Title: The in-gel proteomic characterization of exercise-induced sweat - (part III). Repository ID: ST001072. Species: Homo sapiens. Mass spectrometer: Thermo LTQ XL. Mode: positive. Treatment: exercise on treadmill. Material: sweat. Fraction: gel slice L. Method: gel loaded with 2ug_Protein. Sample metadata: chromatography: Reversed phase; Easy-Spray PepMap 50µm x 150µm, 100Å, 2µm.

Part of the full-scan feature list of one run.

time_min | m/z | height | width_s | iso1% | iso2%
8.78 | 1549.724 | 1.5e4 | 214 | - | -
8.78 | 1673.793 | 1.2e4 | 55 | - | -
8.78 | 731.913 | 9.0e3 | 56 | - | -
8.91 | 1794.724 | 4.3e4 | 206 | - | -
8.91 | 1543.775 | 3.7e4 | 261 | - | -
8.91 | 948.837 | 2.8e4 | 198 | - | -
8.91 | 1620.755 | 2.4e4 | 254 | - | -
8.91 | 1800.674 | 2.3e4 | 182 | - | -
8.91 | 1660.737 | 2.2e4 | 299 | 107 | -
8.91 | 1834.709 | 2.0e4 | 261 | - | -
8.91 | 1402.839 | 1.8e4 | 292 | - | -
8.91 | 1588.702 | 1.5e4 | 119 | - | -
8.91 | 791.871 | 1.3e4 | 56 | - | -
8.91 | 1003.863 | 1.2e4 | 72 | - | -
9.04 | 1644.707 | 6.2e4 | 254 | - | -
9.04 | 1566.727 | 4.0e4 | 230 | - | -
9.04 | 1679.736 | 3.0e4 | 254 | - | -
9.04 | 1714.763 | 3.0e4 | 174 | - | -
9.04 | 1026.808 | 2.8e4 | 230 | - | -
9.04 | 1409.774 | 2.3e4 | 230 | - | -
9.04 | 1336.757 | 2.1e4 | 315 | - | -
9.04 | 1528.730 | 2.0e4 | 182 | - | -
9.04 | 1984.721 | 2.0e4 | 238 | - | -
9.04 | 1313.788 | 1.7e4 | 230 | - | -
9.04 | 1762.691 | 1.6e4 | 127 | - | -
9.04 | 577.124 | 1.6e4 | 56 | - | -
9.04 | 1158.831 | 1.5e4 | 103 | - | -
9.04 | 620.898 | 1.3e4 | 135 | - | -
9.17 | 1912.662 | 7.3e4 | 277 | - | -
9.17 | 1450.747 | 7.2e4 | 261 | - | -
9.17 | 1464.788 | 5.5e4 | 284 | - | -
9.17 | 1316.771 | 4.6e4 | 238 | - | -
9.17 | 1992.648 | 4.2e4 | 230 | - | -
9.17 | 1144.770 | 2.8e4 | 254 | - | -
9.17 | 562.973 | 2.6e4 | 244 | - | -
9.17 | 1350.795 | 2.5e4 | 190 | - | -
9.17 | 1857.680 | 2.4e4 | 269 | - | -
9.17 | 697.878 | 2.4e4 | 56 | - | -
9.17 | 1394.755 | 2.1e4 | 214 | - | -
9.17 | 1510.726 | 2.0e4 | 261 | - | -
9.17 | 1876.668 | 2.0e4 | 269 | - | -
9.17 | 1010.856 | 1.9e4 | 214 | - | -
9.17 | 1084.791 | 1.6e4 | 158 | - | -
9.31 | 1914.663 | 4.8e4 | 222 | - | -
9.31 | 1624.717 | 4.1e4 | 254 | - | -
9.31 | 965.845 | 3.5e4 | 269 | - | -
9.31 | 1751.771 | 2.2e4 | 307 | - | -
9.31 | 1910.715 | 2.0e4 | 214 | - | -
9.31 | 1700.729 | 1.8e4 | 190 | - | -
9.31 | 986.834 | 1.6e4 | 254 | - | -
9.31 | 1994.643 | 1.5e4 | 56 | - | -
9.31 | 1103.847 | 1.5e4 | 40 | - | -
9.31 | 1703.690 | 1.3e4 | 48 | - | -
9.31 | 1430.759 | 1.3e4 | 71 | - | -
9.31 | 1520.799 | 1.2e4 | 64 | - | -
9.31 | 1120.834 | 1.1e4 | 79 | - | -
9.44 | 1818.678 | 5.3e4 | 230 | - | -
9.44 | 1505.769 | 4.0e4 | 295 | - | -
9.44 | 1698.738 | 4.0e4 | 222 | - | -
9.44 | 1969.688 | 3.3e4 | 214 | 48 | -
9.44 | 1972.653 | 2.7e4 | 119 | - | -
9.44 | 1567.733 | 2.5e4 | 127 | - | -
9.44 | 1471.742 | 1.8e4 | 190 | 103 | -
9.44 | 1936.649 | 1.7e4 | 190 | - | -
9.44 | 1820.673 | 1.7e4 | 111 | - | -
9.44 | 1297.769 | 1.6e4 | 206 | - | -
9.44 | 1605.710 | 1.4e4 | 48 | - | -
9.44 | 1966.717 | 1.3e4 | 71 | - | -
9.44 | 1181.836 | 1.2e4 | 127 | - | -
9.58 | 1142.799 | 5.9e4 | 254 | - | -
9.58 | 1828.756 | 5.8e4 | 269 | - | -
9.58 | 1894.670 | 5.4e4 | 254 | - | -
9.58 | 1392.760 | 5.2e4 | 230 | - | -
9.58 | 1872.679 | 5.2e4 | 246 | - | -
9.58 | 1445.793 | 4.9e4 | 254 | - | -
9.58 | 1333.765 | 4.2e4 | 269 | - | -
9.58 | 1428.783 | 4.0e4 | 254 | 74 | -
9.58 | 1603.729 | 3.4e4 | 269 | - | -
9.58 | 1735.743 | 2.8e4 | 315 | 41 | -
9.58 | 1007.857 | 2.3e4 | 230 | - | -
9.58 | 1451.742 | 2.1e4 | 222 | - | -
9.58 | 1439.703 | 1.5e4 | 39 | - | -
9.58 | 1964.732 | 1.1e4 | 71 | - | -
9.71 | 1889.712 | 6.4e4 | 253 | 46 | -
9.71 | 1987.702 | 3.7e4 | 214 | - | -
9.71 | 1896.663 | 3.4e4 | 214 | - | -
9.71 | 1795.720 | 3.2e4 | 253 | - | -
9.71 | 1741.696 | 2.1e4 | 143 | 87 | -
9.71 | 754.916 | 1.8e4 | 246 | - | -
9.71 | 1424.748 | 1.5e4 | 174 | - | -
9.83 | 1368.805 | 6.9e4 | 269 | - | -
9.83 | 1836.683 | 5.6e4 | 230 | - | -
9.83 | 1354.763 | 2.7e4 | 206 | - | -
9.83 | 1640.756 | 1.7e4 | 261 | - | -
9.83 | 467.948 | 1.6e4 | 180 | - | -
9.83 | 1312.836 | 1.1e4 | 95 | - | -
9.97 | 1985.700 | 7.2e4 | 246 | - | -
9.97 | 1470.739 | 4.5e4 | 230 | - | -
9.97 | 1968.691 | 4.1e4 | 222 | - | -
9.97 | 872.843 | 3.6e4 | 292 | - | -
9.97 | 1664.711 | 3.0e4 | 214 | - | -
9.97 | 1835.700 | 2.9e4 | 245 | - | -
9.97 | 1046.819 | 2.4e4 | 246 | - | -
9.97 | 1948.708 | 2.4e4 | 277 | - | -
9.97 | 1955.648 | 1.4e4 | 63 | - | -
9.97 | 1347.820 | 1.1e4 | 87 | - | -
9.97 | 1582.775 | 1.0e4 | 63 | - | -
9.97 | 504.107 | 9.3e3 | 79 | - | -
10.10 | 1817.683 | 5.4e4 | 246 | - | -
10.10 | 1643.713 | 4.6e4 | 277 | - | -
10.10 | 1122.792 | 3.7e4 | 238 | - | -
10.10 | 1873.698 | 3.4e4 | 254 | - | -
10.10 | 1732.773 | 2.3e4 | 103 | - | -
10.10 | 1858.667 | 2.1e4 | 158 | - | -
10.10 | 907.853 | 1.9e4 | 151 | - | -
10.10 | 1988.703 | 1.8e4 | 174 | - | -
10.10 | 1155.891 | 1.8e4 | 261 | - | -
10.10 | 1916.656 | 1.7e4 | 111 | - | -
10.10 | 1184.825 | 1.4e4 | 182 | - | -
10.10 | 1608.689 | 1.3e4 | 103 | - | -
10.10 | 1258.769 | 1.2e4 | 119 | - | -
10.24 | 1601.754 | 7.2e4 | 269 | - | -
10.24 | 714.886 | 6.6e4 | 277 | - | -
10.24 | 1777.697 | 6.0e4 | 246 | - | -
10.24 | 1813.729 | 5.0e4 | 254 | - | -
10.24 | 1760.696 | 4.3e4 | 230 | 34 | -
10.24 | 1254.807 | 3.4e4 | 261 | - | -
10.24 | 1717.746 | 3.1e4 | 253 | - | -
10.24 | 602.888 | 2.7e4 | 299 | - | -
10.24 | 1829.758 | 2.6e4 | 254 | - | -
10.24 | 732.896 | 2.5e4 | 299 | - | -
10.24 | 1583.744 | 2.4e4 | 206 | - | -
10.24 | 1645.710 | 2.3e4 | 198 | - | -
10.24 | 1220.790 | 2.1e4 | 206 | - | -
10.24 | 888.856 | 1.5e4 | 230 | - | -
10.24 | 1103.848 | 1.4e4 | 87 | - | -
10.24 | 1141.876 | 1.1e4 | 103 | - | -
10.37 | 1524.767 | 3.9e4 | 261 | - | -
10.37 | 1949.692 | 3.9e4 | 198 | - | -
10.37 | 1655.786 | 3.3e4 | 277 | - | -
10.37 | 1838.681 | 2.6e4 | 230 | - | -
10.37 | 1974.639 | 1.9e4 | 230 | - | -
10.37 | 1799.681 | 1.5e4 | 87 | - | -
10.50 | 1662.716 | 7.2e4 | 230 | 36 | -
10.50 | 1681.712 | 7.0e4 | 230 | - | -
10.50 | 600.893 | 5.1e4 | 277 | - | -
10.50 | 1080.818 | 3.8e4 | 261 | - | -
10.50 | 774.866 | 3.7e4 | 245 | - | -
10.50 | 1925.741 | 3.1e4 | 253 | 74 | -
10.50 | 563.930 | 2.4e4 | 291 | - | -
10.50 | 1432.736 | 2.0e4 | 214 | - | -
10.50 | 868.908 | 2.0e4 | 206 | - | -
10.50 | 484.963 | 1.8e4 | 292 | - | -
10.63 | 1586.725 | 5.8e4 | 246 | - | -
10.63 | 1856.677 | 5.7e4 | 254 | - | -
10.63 | 1759.701 | 4.2e4 | 230 | - | -
10.63 | 1740.694 | 4.1e4 | 230 | - | -
10.63 | 1769.780 | 3.2e4 | 277 | - | -
10.63 | 1915.666 | 2.9e4 | 151 | - | -
10.63 | 871.851 | 2.5e4 | 284 | - | -
10.63 | 1024.873 | 2.3e4 | 246 | - | -
10.63 | 1684.696 | 2.2e4 | 269 | - | -
10.63 | 1625.717 | 2.1e4 | 245 | - | -
10.63 | 964.898 | 1.3e4 | 190 | - | -
10.63 | 1376.746 | 1.2e4 | 151 | - | -
10.63 | 914.874 | 1.0e4 | 63 | - | -
10.76 | 1141.805 | 6.3e4 | 261 | - | -
10.76 | 1775.726 | 4.9e4 | 277 | - | -
10.76 | 1542.778 | 4.5e4 | 261 | - | -
10.76 | 1891.717 | 3.1e4 | 277 | - | -
10.76 | 928.886 | 2.1e4 | 214 | - | -
10.76 | 1819.678 | 2.0e4 | 269 | - | -
10.76 | 1718.742 | 1.5e4 | 166 | - | -
10.90 | 967.832 | 6.8e4 | 277 | - | -
10.90 | 1349.792 | 6.5e4 | 284 | 38 | -
10.90 | 1812.734 | 6.0e4 | 238 | - | -
10.90 | 1619.750 | 5.8e4 | 276 | - | -
10.90 | 1986.705 | 3.2e4 | 238 | - | -
10.90 | 1755.724 | 2.5e4 | 197 | 51 | -
10.90 | 1954.651 | 2.2e4 | 127 | - | -
10.90 | 1568.721 | 1.8e4 | 119 | - | -
10.90 | 1878.650 | 1.7e4 | 198 | - | -
10.90 | 1723.695 | 1.6e4 | 103 | - | -
10.90 | 1646.701 | 1.5e4 | 246 | - | -
10.90 | 1989.686 | 1.2e4 | 94 | - | -
11.03 | 1063.814 | 4.8e4 | 284 | - | -
11.03 | 984.833 | 3.9e4 | 261 | - | -
11.03 | 1045.823 | 2.5e4 | 254 | - | -
11.03 | 1104.801 | 1.8e4 | 208 | - | -
11.16 | 1942.748 | 3.8e4 | 253 | - | -
11.16 | 1930.693 | 2.6e4 | 253 | - | -
11.16 | 1830.757 | 2.4e4 | 245 | - | -
11.16 | 1559.803 | 2.0e4 | 254 | - | -
11.16 | 1564.759 | 2.0e4 | 86 | - | -
11.16 | 814.838 | 1.3e4 | 187 | - | -
11.16 | 1674.794 | 1.1e4 | 79 | - | -
11.29 | 1909.711 | 3.9e4 | 284 | - | -
11.29 | 793.860 | 2.1e4 | 299 | - | -
11.29 | 1874.663 | 1.8e4 | 132 | - | -
11.29 | 1462.816 | 1.5e4 | 178 | - | -
11.29 | 1240.758 | 1.1e4 | 94 | - | -
11.42 | 501.990 | 9.1e3 | 63 | - | -
11.55 | 1869.711 | 6.1e4 | 299 | - | -
11.55 | 558.925 | 5.6e4 | 314 | - | -
11.55 | 1000.882 | 3.5e4 | 299 | - | -
11.55 | 1770.777 | 2.7e4 | 292 | - | -
11.55 | 655.927 | 1.7e4 | 124 | - | -
11.55 | 1851.714 | 1.4e4 | 79 | - | -
11.69 | 850.860 | 3.7e4 | 116 | - | -
11.69 | 1195.833 | 3.2e4 | 307 | - | -
11.69 | 1096.861 | 2.9e4 | 101 | - | -
11.69 | 1656.784 | 2.4e4 | 292 | - | -
11.69 | 1886.745 | 2.4e4 | 101 | - | -
11.69 | 812.871 | 1.5e4 | 276 | - | -
11.69 | 1003.864 | 1.1e4 | 63 | - | -
11.82 | 1215.812 | 6.6e4 | 203 | 28 | -
11.82 | 832.849 | 6.2e4 | 338 | 17 | -
11.82 | 352.942 | 4.4e4 | 108 | - | -
11.82 | 350.946 | 3.8e4 | 188 | - | -
11.82 | 831.865 | 3.7e4 | 92 | - | -
11.82 | 1611.832 | 3.2e4 | 93 | - | -
11.82 | 698.870 | 3.0e4 | 140 | - | -
11.82 | 522.903 | 3.0e4 | 219 | - | -
11.82 | 1098.852 | 3.0e4 | 284 | - | -
11.82 | 1270.835 | 2.5e4 | 292 | - | -
11.82 | 1785.801 | 2.5e4 | 78 | - | -
11.82 | 1881.787 | 2.4e4 | 164 | - | -
11.82 | 842.866 | 1.9e4 | 140 | - | -
11.82 | 1060.855 | 1.7e4 | 85 | - | -
11.82 | 1888.732 | 1.7e4 | 55 | - | -
11.82 | 907.852 | 1.5e4 | 132 | - | -
11.82 | 731.914 | 1.5e4 | 93 | - | -
11.82 | 1002.873 | 1.0e4 | 93 | - | -
11.95 | 958.913 | 4.4e4 | 101 | - | -
11.95 | 826.910 | 4.2e4 | 100 | - | -
11.95 | 1485.767 | 3.7e4 | 164 | 31 | -
11.95 | 1341.877 | 3.3e4 | 93 | - | -
11.95 | 1268.782 | 1.9e4 | 307 | - | -
11.95 | 699.904 | 1.8e4 | 154 | - | -
11.95 | 1609.775 | 1.7e4 | 77 | - | -
11.95 | 1467.776 | 1.6e4 | 63 | - | -
11.95 | 466.914 | 1.5e4 | 116 | - | -
11.95 | 979.834 | 1.2e4 | 69 | - | -
11.95 | 1348.825 | 1.1e4 | 138 | - | -
11.95 | 1736.741 | 1.0e4 | 109 | - | -
11.95 | 1342.864 | 9.9e3 | 156 | - | -
11.95 | 892.828 | 9.1e3 | 62 | - | -
12.08 | 1041.841 | 7.0e4 | 116 | - | -
12.08 | 945.858 | 6.7e4 | 116 | - | -
12.08 | 1094.888 | 6.6e4 | 100 | - | -
12.08 | 1360.871 | 6.1e4 | 132 | 28 | -
12.08 | 676.889 | 5.6e4 | 211 | - | -
12.08 | 1036.885 | 5.2e4 | 85 | 19 | -
12.08 | 426.922 | 5.0e4 | 275 | - | -
12.08 | 443.948 | 4.7e4 | 108 | - | -
12.08 | 1616.787 | 4.3e4 | 116 | - | -
12.08 | 1072.905 | 3.9e4 | 62 | 31 | -
12.08 | 1019.859 | 3.6e4 | 93 | - | -
12.08 | 1064.809 | 3.1e4 | 131 | - | -
12.08 | 808.900 | 3.0e4 | 85 | - | -
12.08 | 1500.821 | 2.8e4 | 307 | - | -
12.08 | 963.867 | 2.7e4 | 108 | - | -
12.08 | 694.949 | 2.6e4 | 100 | - | -
12.08 | 580.908 | 2.5e4 | 92 | - | -
12.08 | 445.944 | 2.2e4 | 92 | - | -
12.08 | 1365.825 | 2.0e4 | 140 | - | -
12.08 | 734.892 | 1.7e4 | 147 | - | -
12.08 | 1520.800 | 1.7e4 | 77 | - | -
12.08 | 1359.889 | 1.6e4 | 100 | - | -
12.08 | 1438.751 | 1.6e4 | 77 | - | -
12.08 | 694.902 | 1.4e4 | 108 | - | -
12.08 | 1095.870 | 1.4e4 | 148 | - | -
12.08 | 1459.765 | 1.4e4 | 77 | - | -
12.08 | 791.871 | 1.3e4 | 93 | - | -
12.08 | 1172.803 | 1.1e4 | 62 | - | -
12.08 | 1185.821 | 9.6e3 | 54 | - | -
12.20 | 1089.933 | 6.4e4 | 77 | - | -
12.20 | 446.928 | 6.4e4 | 203 | - | -
12.20 | 924.850 | 5.9e4 | 85 | - | -
12.20 | 1090.915 | 4.0e4 | 108 | 32 | -
12.20 | 464.938 | 2.8e4 | 148 | - | -
12.20 | 957.928 | 2.2e4 | 85 | - | -
12.20 | 1072.815 | 1.5e4 | 46 | - | -
12.20 | 1665.754 | 1.4e4 | 54 | - | -
12.20 | 1614.727 | 1.4e4 | 100 | 87 | -
12.20 | 998.824 | 1.1e4 | 85 | - | -
12.20 | 1612.839 | 1.1e4 | 77 | - | -
12.20 | 1101.818 | 1.1e4 | 132 | - | -
12.20 | 698.947 | 1.1e4 | 107 | - | -
12.20 | 1815.704 | 1.1e4 | 46 | - | -
12.20 | 884.835 | 1.1e4 | 46 | - | -
12.20 | 1235.819 | 1.0e4 | 61 | - | -
12.20 | 921.919 | 8.5e3 | 46 | - | -
12.20 | 1425.791 | 8.3e3 | 69 | - | -
12.20 | 1431.761 | 8.3e3 | 69 | - | -
12.33 | 922.892 | 7.0e4 | 101 | - | -
12.33 | 1059.851 | 6.9e4 | 124 | - | -
12.33 | 915.961 | 4.6e4 | 92 | - | -
12.33 | 692.853 | 4.5e4 | 131 | - | -
12.33 | 1604.714 | 4.3e4 | 132 | 32 | -
12.33 | 1465.784 | 3.0e4 | 338 | - | -
12.33 | 950.812 | 3.0e4 | 154 | - | -
12.33 | 544.885 | 2.8e4 | 123 | - | -
12.33 | 849.876 | 2.5e4 | 108 | - | -
12.33 | 1168.796 | 2.2e4 | 77 | - | -
12.33 | 997.844 | 2.0e4 | 84 | - | -
12.33 | 1264.779 | 1.9e4 | 107 | - | -
12.33 | 1477.774 | 1.7e4 | 77 | - | -
12.33 | 1526.819 | 1.6e4 | 69 | - | -
12.33 | 1214.826 | 1.5e4 | 108 | - | -
12.33 | 1364.841 | 1.4e4 | 116 | - | -
12.33 | 1011.849 | 1.4e4 | 76 | - | -
12.33 | 1569.776 | 1.3e4 | 69 | - | -
12.33 | 1077.858 | 1.3e4 | 131 | - | -
12.33 | 847.900 | 1.2e4 | 76 | - | -
12.33 | 1623.740 | 1.2e4 | 69 | - | -
12.33 | 1420.831 | 1.1e4 | 38 | - | -
12.33 | 1342.768 | 1.1e4 | 46 | - | -
12.46 | 1346.832 | 3.2e4 | 84 | - | -
12.46 | 994.824 | 2.8e4 | 84 | - | -
12.46 | 468.909 | 2.4e4 | 145 | - | -
12.46 | 561.912 | 2.3e4 | 116 | - | -
12.46 | 1573.759 | 2.0e4 | 53 | - | -
12.46 | 584.877 | 1.9e4 | 196 | - | -
12.46 | 794.853 | 1.8e4 | 145 | - | -
12.46 | 1042.845 | 1.7e4 | 69 | - | -
12.46 | 962.883 | 1.5e4 | 77 | - | -
12.46 | 1400.754 | 1.4e4 | 91 | - | -
12.46 | 1617.788 | 1.3e4 | 93 | 148 | -
12.46 | 1574.722 | 1.3e4 | 53 | - | -
12.46 | 854.832 | 1.3e4 | 92 | - | -
12.46 | 370.952 | 1.2e4 | 163 | - | -
12.46 | 1345.782 | 1.2e4 | 69 | - | -
12.46 | 361.024 | 1.0e4 | 61 | - | -
12.46 | 802.947 | 9.9e3 | 53 | - | -
12.46 | 1230.861 | 9.7e3 | 85 | - | -
12.58 | 811.874 | 6.5e4 | 123 | - | -
12.58 | 693.915 | 6.2e4 | 107 | - | -
12.58 | 920.916 | 5.7e4 | 100 | - | -
12.58 | 1076.878 | 3.9e4 | 100 | - | -
12.58 | 1256.863 | 3.1e4 | 92 | - | -
12.58 | 834.847 | 2.6e4 | 76 | - | -
12.58 | 838.861 | 2.5e4 | 84 | - | -
12.58 | 1071.923 | 2.2e4 | 123 | - | -
12.58 | 724.869 | 2.1e4 | 84 | - | -
12.58 | 905.865 | 2.0e4 | 100 | - | -
12.58 | 910.816 | 1.9e4 | 124 | - | -
12.58 | 1116.871 | 1.9e4 | 147 | - | -
12.58 | 563.899 | 1.8e4 | 115 | - | -
12.58 | 674.842 | 1.7e4 | 147 | - | -
12.58 | 1460.744 | 1.7e4 | 116 | - | -
12.58 | 672.954 | 1.4e4 | 76 | - | -
12.58 | 1034.815 | 1.3e4 | 118 | - | -
12.58 | 1801.727 | 1.2e4 | 38 | - | -
12.58 | 944.809 | 1.1e4 | 76 | - | -
12.58 | 1844.669 | 1.1e4 | 53 | - | -
12.58 | 604.884 | 1.1e4 | 132 | - | -
12.71 | 687.976 | 5.8e4 | 92 | - | -
12.71 | 1125.843 | 3.4e4 | 84 | 30 | -
12.71 | 742.880 | 3.2e4 | 76 | - | -
12.71 | 741.896 | 2.3e4 | 91 | - | -
12.71 | 898.842 | 2.2e4 | 84 | - | -
12.71 | 1261.818 | 2.1e4 | 84 | - | -
12.71 | 1142.869 | 2.0e4 | 76 | - | -
12.71 | 760.891 | 2.0e4 | 84 | - | -
12.71 | 807.905 | 1.9e4 | 154 | - | -
12.71 | 1395.797 | 1.9e4 | 76 | - | -
12.71 | 1531.774 | 1.8e4 | 99 | - | -
12.71 | 980.817 | 1.5e4 | 273 | - | -
12.71 | 1116.792 | 1.5e4 | 53 | - | -
12.71 | 691.879 | 1.3e4 | 91 | - | -
12.71 | 837.879 | 1.1e4 | 53 | - | -
12.71 | 986.910 | 1.1e4 | 106 | - | -
12.71 | 715.873 | 1.1e4 | 69 | - | -
12.71 | 917.956 | 1.1e4 | 61 | - | -
12.71 | 1467.778 | 8.9e3 | 30 | - | -
12.71 | 614.882 | 6.4e3 | 46 | - | -
12.84 | 925.873 | 5.0e4 | 114 | - | -
12.84 | 1081.833 | 2.4e4 | 185 | - | -
12.84 | 856.872 | 2.0e4 | 84 | - | -
12.84 | 1046.794 | 1.1e4 | 53 | - | -
12.84 | 951.872 | 8.7e3 | 53 | - | -
12.84 | 418.992 | 8.5e3 | 75 | - | -
12.96 | 1130.799 | 2.3e4 | 84 | - | -
12.96 | 855.889 | 2.1e4 | 114 | - | -
12.96 | 878.854 | 1.4e4 | 68 | - | -
12.96 | 1240.766 | 1.2e4 | 61 | - | -
12.96 | 1078.862 | 1.1e4 | 156 | - | -
12.96 | 416.035 | 9.4e3 | 60 | - | -
12.96 | 519.136 | 9.0e3 | 60 | - | -
12.96 | 827.849 | 8.1e3 | 38 | - | -
13.09 | 860.845 | 3.8e4 | 68 | - | -
13.09 | 1147.824 | 2.0e4 | 76 | - | -
13.09 | 1440.748 | 1.1e4 | 69 | - | -
13.09 | 900.839 | 1.1e4 | 68 | - | -
13.22 | 471.943 | 2.0e4 | 114 | - | -
13.22 | 828.830 | 1.3e4 | 125 | - | -
13.22 | 696.831 | 8.9e3 | 106 | - | -
13.22 | 734.844 | 7.3e3 | 53 | - | -
13.35 | 1266.776 | 2.0e4 | 83 | - | -
